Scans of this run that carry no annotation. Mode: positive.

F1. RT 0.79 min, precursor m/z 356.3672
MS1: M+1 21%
346.3455	999
356.3687	938
284.3082	802
88.0780	84
102.0932	59
106.0892	57
338.3548	52
70.0680	48
328.3404	41

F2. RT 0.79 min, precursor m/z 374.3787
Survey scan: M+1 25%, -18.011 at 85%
374.3793	999
312.3390	445
356.3661	107
88.0767	68
102.0932	26
70.0656	23
326.3571	20

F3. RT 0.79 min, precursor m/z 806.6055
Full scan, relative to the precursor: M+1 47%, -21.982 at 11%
806.6071	999
184.0796	512

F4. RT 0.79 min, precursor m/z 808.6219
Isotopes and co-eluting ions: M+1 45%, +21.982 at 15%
808.6200	999
184.0815	472
806.6071	80

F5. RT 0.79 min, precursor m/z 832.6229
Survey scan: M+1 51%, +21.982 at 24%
832.6218	999
184.0815	441
808.6200	250

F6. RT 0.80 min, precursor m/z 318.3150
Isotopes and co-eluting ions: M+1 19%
256.2749	999
318.3134	561
274.2891	229
88.0780	152
102.0947	60
70.0680	49
300.3018	35
106.0892	30
57.0724	24

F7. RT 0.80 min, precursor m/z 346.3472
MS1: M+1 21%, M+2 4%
346.3455	999
284.3082	914
256.2727	589
318.3134	463
88.0780	161
102.0932	81
328.3353	48
70.0668	43
300.3018	30
57.0703	29
150.1155	20
71.0869	19

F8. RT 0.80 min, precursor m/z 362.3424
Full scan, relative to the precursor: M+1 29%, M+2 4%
362.3416	999
300.3018	580
256.2749	411
346.3455	82
284.3082	55
132.1048	40
88.0794	39
146.1201	37
344.3267	34
70.0656	31
102.0932	29
212.2454	13
57.0703	12

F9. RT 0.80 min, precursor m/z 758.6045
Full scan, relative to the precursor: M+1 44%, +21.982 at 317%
758.6046	999
184.0796	799
362.3390	36
300.3018	25

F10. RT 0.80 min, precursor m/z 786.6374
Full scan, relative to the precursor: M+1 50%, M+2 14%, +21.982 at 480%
786.6356	999
184.0815	693
780.5890	258

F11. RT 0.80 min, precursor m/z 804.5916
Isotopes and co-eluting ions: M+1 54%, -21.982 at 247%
804.5927	999
184.0815	548
786.6356	263

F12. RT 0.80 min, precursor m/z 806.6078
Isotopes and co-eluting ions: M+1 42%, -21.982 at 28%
806.6031	999
184.0796	530
804.5927	55

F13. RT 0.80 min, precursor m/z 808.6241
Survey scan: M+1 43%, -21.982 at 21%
808.6240	999
184.0815	528
806.6031	116

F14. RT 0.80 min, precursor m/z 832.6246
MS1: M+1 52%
832.6218	999
184.0796	484
808.6240	480

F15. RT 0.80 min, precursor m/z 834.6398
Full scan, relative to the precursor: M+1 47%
834.6425	999
184.0796	372
832.6258	124

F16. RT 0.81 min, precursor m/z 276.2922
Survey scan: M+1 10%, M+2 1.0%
276.2939	999
258.2807	164
88.0766	109
106.0904	84
70.0678	82
107.0945	64
89.0831	63
57.0723	48
71.0702	38
108.0960	34
103.0995	31
102.0973	29
90.0821	28
256.2767	27
43.0563	27
58.0758	24
232.2655	20
41.0406	14

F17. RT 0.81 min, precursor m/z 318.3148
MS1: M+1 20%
256.2745	999
318.3153	625
88.0792	117
102.0945	55
300.3013	36
70.0667	32

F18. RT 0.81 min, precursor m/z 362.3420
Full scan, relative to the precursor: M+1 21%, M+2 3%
362.3410	999
300.3013	671
256.2722	668
318.3153	441
102.0931	40
88.0792	38
132.1062	36
70.0667	36
146.1233	35
344.3313	18

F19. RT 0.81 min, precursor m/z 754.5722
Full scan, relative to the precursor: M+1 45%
754.5714	999
184.0793	756
362.3410	128
300.3062	81
256.2722	36

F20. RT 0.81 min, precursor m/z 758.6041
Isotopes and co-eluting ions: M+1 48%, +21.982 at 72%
758.6032	999
184.0812	814

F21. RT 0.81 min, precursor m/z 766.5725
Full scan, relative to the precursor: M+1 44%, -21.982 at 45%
758.6032	999
625.5488	438
184.0793	359
766.5786	57

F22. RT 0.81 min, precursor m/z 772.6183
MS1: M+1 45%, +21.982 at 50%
772.6177	999
184.0812	591
625.5452	127
766.5902	22

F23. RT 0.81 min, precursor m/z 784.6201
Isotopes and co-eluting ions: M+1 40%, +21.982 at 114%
784.6213	999
184.0793	565
780.5915	177

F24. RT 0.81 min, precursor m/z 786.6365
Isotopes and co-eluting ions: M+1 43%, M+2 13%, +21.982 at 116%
786.6342	999
184.0812	515
784.6213	87

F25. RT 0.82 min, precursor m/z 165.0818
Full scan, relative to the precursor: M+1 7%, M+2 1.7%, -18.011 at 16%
69.0376	999
45.0344	190
55.0239	190
55.9157	190
56.0461	190
57.0394	190
71.0559	190
81.0300	190
83.0565	190
85.0303	190
93.9945	190
106.0673	190
107.0508	190
110.0672	190
111.0469	190
42.0142	163
43.0203	163
44.0104	163

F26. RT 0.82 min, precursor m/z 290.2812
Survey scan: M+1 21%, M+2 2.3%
228.2393	999
290.2794	634
88.0766	322
242.2573	283
102.0945	142
70.0678	105
57.0702	79
272.2650	67
122.0854	48
74.0617	47
118.0890	44
43.0554	38
71.0879	35
56.0503	35
58.0661	27
150.1187	21

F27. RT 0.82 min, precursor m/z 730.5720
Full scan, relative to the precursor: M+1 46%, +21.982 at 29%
184.0793	999
730.5678	831
228.2414	22

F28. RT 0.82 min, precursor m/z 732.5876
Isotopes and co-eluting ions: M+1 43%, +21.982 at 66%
184.0812	999
732.5863	941
730.5640	84

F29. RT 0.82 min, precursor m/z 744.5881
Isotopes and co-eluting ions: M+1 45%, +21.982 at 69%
184.0793	999
744.5905	891
732.5825	548
603.5659	99

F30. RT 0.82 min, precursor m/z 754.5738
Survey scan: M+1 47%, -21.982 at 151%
754.5714	999
184.0793	797
752.5536	32

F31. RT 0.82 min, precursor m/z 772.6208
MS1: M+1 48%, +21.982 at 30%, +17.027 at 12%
772.6216	999
184.0812	716
756.5840	398

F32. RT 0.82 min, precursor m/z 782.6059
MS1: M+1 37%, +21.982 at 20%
782.6031	999
184.0812	614
772.6099	33

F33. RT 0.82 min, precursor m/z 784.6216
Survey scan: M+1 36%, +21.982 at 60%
784.6174	999
184.0812	579
782.6071	132

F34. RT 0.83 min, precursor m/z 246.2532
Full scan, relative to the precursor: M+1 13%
246.2548	999
88.0792	512
70.0679	321
106.0904	271
228.2415	201
102.0945	132
57.0713	113
43.0563	82
85.1055	46
71.0868	46
41.0406	45
44.0524	33
202.2272	31
42.0360	24
184.2128	15
62.0629	14
58.0672	12

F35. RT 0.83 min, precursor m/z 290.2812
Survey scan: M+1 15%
228.2415	999
290.2819	492
88.0779	350
246.2504	281
242.2596	161
70.0667	135
102.0931	128
57.0713	72
272.2697	57
71.0868	38
74.0618	37
106.0904	37
43.0544	35
85.1029	25
150.1187	24
122.0869	24
56.0524	21

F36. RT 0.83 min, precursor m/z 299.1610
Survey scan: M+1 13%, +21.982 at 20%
107.0887	999
69.0353	928
135.0836	776
83.0514	351
85.0316	285
111.0469	201
129.0581	162
228.2436	113
87.0456	107
103.0381	90
57.0341	89
290.2819	86
91.0544	83
71.0512	72
99.0461	72
55.0542	71
61.0298	69
45.0335	48

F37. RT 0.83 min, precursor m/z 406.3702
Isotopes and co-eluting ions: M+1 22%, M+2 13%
406.3709	999
300.3014	379
344.3313	158
135.0836	106
107.0887	92
69.0353	44
83.0514	36
256.2655	30
129.0597	17
85.0303	13
87.0456	13
91.0571	13
111.0454	13
132.1062	13
146.1199	13
45.0344	9
57.0352	9
61.0298	9

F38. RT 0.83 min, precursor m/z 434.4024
434.4009	999
406.3652	250
328.3347	223
372.3664	140
136.0687	127
300.3014	92
284.2982	42
344.3209	29
119.0930	22
135.0820	22
120.0951	15
146.1216	15
408.3849	15
416.4445	15
70.0655	7
89.0646	7
132.1062	7
148.0938	7

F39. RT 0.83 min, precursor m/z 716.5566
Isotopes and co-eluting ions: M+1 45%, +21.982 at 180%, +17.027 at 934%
575.5289	999
184.0793	303
434.3980	92
328.3347	22
372.3610	22

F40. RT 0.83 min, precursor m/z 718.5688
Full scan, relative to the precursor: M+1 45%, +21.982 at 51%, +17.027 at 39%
184.0812	999
718.5685	545
575.5356	111
577.5400	102
716.5544	24

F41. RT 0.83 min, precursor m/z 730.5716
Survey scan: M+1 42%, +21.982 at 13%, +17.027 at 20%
184.0793	999
730.5680	823

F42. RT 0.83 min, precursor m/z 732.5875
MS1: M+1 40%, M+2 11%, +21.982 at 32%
732.5826	999
184.0793	933
730.5718	107

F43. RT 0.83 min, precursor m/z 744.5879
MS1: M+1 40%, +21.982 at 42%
184.0793	999
732.5864	789
744.5791	762
603.5522	57

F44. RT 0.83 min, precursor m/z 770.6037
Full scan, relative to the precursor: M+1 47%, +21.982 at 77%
744.5906	999
770.5995	841
184.0793	833
603.5487	100
629.5694	28
86.0949	22
185.0856	22

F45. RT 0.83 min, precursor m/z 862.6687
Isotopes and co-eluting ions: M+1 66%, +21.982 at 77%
862.6724	999
184.0774	376
770.6073	140
86.0989	21
185.0856	10
605.5149	10
629.5765	10
649.7256	10
859.9709	10

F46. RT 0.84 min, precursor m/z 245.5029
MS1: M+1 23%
88.0766	999
228.2415	917
106.0919	614
70.0655	575
44.0515	271
41.0397	181
57.0745	181
58.9962	181
102.0959	181
202.2232	181
43.0590	90
62.0629	90
67.0484	90
71.0879	90
75.8907	90
85.8812	90
113.0433	90
127.9159	90

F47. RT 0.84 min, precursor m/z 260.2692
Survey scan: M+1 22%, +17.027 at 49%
260.2654	999
88.0779	564
106.0875	564
57.0724	451
70.0690	451
163.0828	338
41.0415	226
71.0891	226
102.0945	226
242.2508	226
246.2636	226
43.0535	113
44.0505	113
55.0521	113
59.9891	113
72.0629	113
82.0554	113
86.0597	113

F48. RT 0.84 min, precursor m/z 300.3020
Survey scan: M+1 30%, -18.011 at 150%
69.0341	999
108.0916	661
107.0887	627
136.0867	537
83.0514	388
70.0396	373
282.2900	361
252.2744	313
85.0316	274
135.0836	269
111.0484	182
112.0503	162
264.2779	160
55.0552	142
103.0424	140
81.0756	132
57.0352	131
67.0541	126

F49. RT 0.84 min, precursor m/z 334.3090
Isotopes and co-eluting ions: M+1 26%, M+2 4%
272.2697	999
334.3130	809
228.2415	730
146.1233	98
132.1046	73
88.0753	71
70.0679	64
316.2951	58
102.0959	47
184.2166	47
69.0353	35
108.0901	35
210.2331	35
282.2900	35
43.0554	23
45.0354	23
57.0734	23
72.0820	23

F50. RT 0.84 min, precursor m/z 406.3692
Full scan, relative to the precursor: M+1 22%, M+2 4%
406.3652	999
300.2989	317
344.3209	137
256.2723	54
334.3052	46
272.2628	30
132.1046	21
70.0690	17
146.1199	17
228.2393	17
212.2512	12
388.3558	12
45.0344	8
88.0753	8
150.0740	8
316.2976	8

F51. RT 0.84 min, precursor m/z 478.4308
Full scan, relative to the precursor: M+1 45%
406.3737	999
478.4276	581
300.2989	178
344.3287	159
372.3664	153
328.3322	83
256.2813	55
57.0607	28
111.1180	28
114.9715	28
284.3077	28
299.3572	28
374.2699	28
379.6890	28
405.4648	28
474.4367	28
313.3601	24
314.7748	24

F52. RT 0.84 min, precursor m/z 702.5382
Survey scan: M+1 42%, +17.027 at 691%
184.0774	999
561.5156	228
478.4276	182
372.3610	91
547.4940	91
84.9344	46
229.1979	46
243.1989	46
260.1248	46
281.0376	46
284.7510	46
291.9868	46
292.7750	46
399.7462	46
404.6616	46
422.0414	46
469.5302	46
471.4324	46

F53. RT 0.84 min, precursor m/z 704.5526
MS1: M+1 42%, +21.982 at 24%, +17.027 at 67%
184.0774	999
704.5480	542
563.5288	27

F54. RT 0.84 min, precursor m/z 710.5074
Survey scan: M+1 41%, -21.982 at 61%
569.4728	999
704.5518	897
184.0793	455
51.9723	67
53.0395	67
73.0601	67
74.9132	67
161.9684	67
180.9145	67
196.0497	67
199.1493	67
242.1874	67
285.2540	67
286.0164	67
326.1991	67
333.3731	67
350.2634	67
361.2852	67

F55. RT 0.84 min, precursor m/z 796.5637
184.0774	999
737.4672	187
185.0798	65
186.0811	65
569.4929	65
588.2585	65
655.5742	65
70.8902	33
74.0569	33
103.9503	33
162.9500	33
250.8478	33
262.0459	33
277.9433	33
282.7908	33
308.3599	33
317.0554	33
332.7448	33

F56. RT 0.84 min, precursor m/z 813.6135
813.6218	999
184.0812	564
796.6066	344
754.5213	161
185.0836	129
737.5016	97
756.5803	97
198.9173	65
630.5113	65
672.5444	65
758.5801	65
810.9382	65
71.0702	32
104.0979	32
172.8794	32
176.8078	32
186.0830	32
299.7804	32

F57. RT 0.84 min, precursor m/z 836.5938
184.0774	999
262.0527	69
185.0875	55
813.6058	54
695.5458	33
754.5406	33
86.0936	22
186.0869	22
819.5293	22
834.0526	22

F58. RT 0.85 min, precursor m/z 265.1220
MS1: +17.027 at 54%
149.0860	999
223.9879	689
122.0763	398
81.0466	298
150.0984	298
196.9740	298
144.0550	199
45.9473	99
68.0407	99
71.0798	99
82.9773	99
102.0408	99
123.0846	99
130.1688	99
135.0643	99
147.9351	99
164.0303	99
170.1008	99

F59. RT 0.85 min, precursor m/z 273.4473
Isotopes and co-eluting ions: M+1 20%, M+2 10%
256.2683	999
43.0573	666
44.0543	666
85.1030	666
88.0741	666
106.0892	666
238.1933	666
55.9873	333
70.0668	333
71.0834	333
81.0454	333
89.0807	333
101.0791	333
102.0805	333
119.1132	333
126.0980	333
127.0799	333
136.0657	333

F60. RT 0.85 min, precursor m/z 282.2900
282.2929	999
43.0186	666
55.0553	666
56.0494	666
69.0716	666
97.1020	666
264.2898	666
47.0542	333
58.0341	333
59.0481	333
67.0577	333
71.0881	333
81.0770	333
82.0696	333
83.0528	333
85.0292	333
93.0759	333
95.0879	333

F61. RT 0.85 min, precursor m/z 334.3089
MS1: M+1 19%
272.2703	999
334.3085	928
228.2419	505
132.1064	73
146.1236	71
70.0680	57
316.3032	51
88.0794	41
102.0933	41
57.0703	31
89.0608	31
184.2151	31
41.0398	21
45.0364	21
58.0695	21
71.0857	21
72.0845	21
84.0871	21

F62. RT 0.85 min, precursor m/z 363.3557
301.3062	999
334.3033	621
272.2656	354
228.2377	184
123.0550	132
300.2995	132
146.1236	99
257.2817	99
70.0692	66
132.1064	66
316.2982	66
57.0725	33
58.0598	33
85.1043	33
86.0912	33
88.0754	33
89.0621	33
133.1017	33

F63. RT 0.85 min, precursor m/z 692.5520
184.0797	999
363.3376	284
301.3087	213
261.0305	142
40.9183	71
162.0456	71
175.1601	71
182.8424	71
236.8786	71
255.9399	71
260.1117	71
273.1824	71
402.0882	71
550.5181	71
551.4483	71
674.4825	71
675.3989	71
471.7813	61

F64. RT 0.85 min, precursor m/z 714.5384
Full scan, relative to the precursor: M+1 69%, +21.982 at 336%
573.5021	999
184.0778	224
572.4862	77
692.4374	77
692.5631	77
60.0753	39
72.0452	39
135.0741	39
137.1449	39
144.9098	39
208.0710	39
215.7755	39
228.2610	39
228.8814	39
257.0496	39
263.2513	39
276.0306	39
280.2612	39

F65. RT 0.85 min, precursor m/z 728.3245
184.0778	999
573.5021	62
587.5339	33
86.1003	22
462.2480	22
714.5597	22

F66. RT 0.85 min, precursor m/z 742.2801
601.5388	999
184.0816	677
728.5386	322
44.0487	46
587.5203	46
600.5258	46
81.0694	23
86.0977	23
93.0732	23
99.8634	23
118.0969	23
151.8875	23
184.9674	23
186.8395	23
202.8036	23
209.0188	23
220.9402	23
282.0734	23

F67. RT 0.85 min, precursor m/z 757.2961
184.0816	999
185.0840	98
601.5422	22

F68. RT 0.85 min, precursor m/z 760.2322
184.0797	999
185.0821	71
186.0853	28
757.5834	25

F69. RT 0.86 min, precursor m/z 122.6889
80.0527	999
78.0373	426
53.0417	111
96.0482	22

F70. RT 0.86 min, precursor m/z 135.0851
80.0527	999
78.0361	243
91.0559	175
123.0596	162
53.0397	53
65.0419	41
96.0469	36
105.0755	24
107.0889	22

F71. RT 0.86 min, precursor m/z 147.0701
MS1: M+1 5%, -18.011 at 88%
91.0559	999
64.9297	749
65.0373	749
84.0484	749
105.0726	749
56.0525	500
92.0510	500
130.0710	500
43.0186	250
44.0133	250
69.0389	250
71.0407	250
72.0786	250
79.0599	250
80.0703	250
85.0304	250
102.0379	250
105.9575	250

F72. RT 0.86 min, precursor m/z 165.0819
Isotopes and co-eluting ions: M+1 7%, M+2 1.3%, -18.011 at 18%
69.0378	999
57.0364	799
83.0490	799
53.0417	599
41.0416	400
43.0213	400
45.0345	400
55.0522	400
80.0515	400
85.0292	400
91.0559	400
107.0802	400
122.1043	400
124.0657	400
148.1180	400
59.0449	200
75.9668	200
79.0599	200

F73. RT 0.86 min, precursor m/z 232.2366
88.0781	999
50.9271	500
57.0343	500
70.0692	500
71.0881	500
106.0935	500
107.9253	500
144.0854	500
41.0407	250
42.9191	250
43.0536	250
45.0364	250
55.0574	250
67.0531	250
81.0732	250
96.0827	250
174.1349	250
206.0709	250

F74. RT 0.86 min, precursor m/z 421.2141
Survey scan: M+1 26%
123.0596	999
274.2845	770
256.2728	97
106.0892	68
135.0855	67
57.0703	55
88.0781	55
107.0903	38
129.0600	31
147.0731	29
212.2475	28
80.0527	26
165.0813	23

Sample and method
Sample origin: Homo sapiens
Mass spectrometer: ABI Sciex 6600 TripleTOF
Genotype: YEATS6 knockdown
Material: breast cancer cells
Strain: MCF-7
Run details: chromatography: Reversed phase; ACQUITY UPLC BEH Amide (100 x 2.1mm,1.7um); sample source: MCF-7 cell
Title: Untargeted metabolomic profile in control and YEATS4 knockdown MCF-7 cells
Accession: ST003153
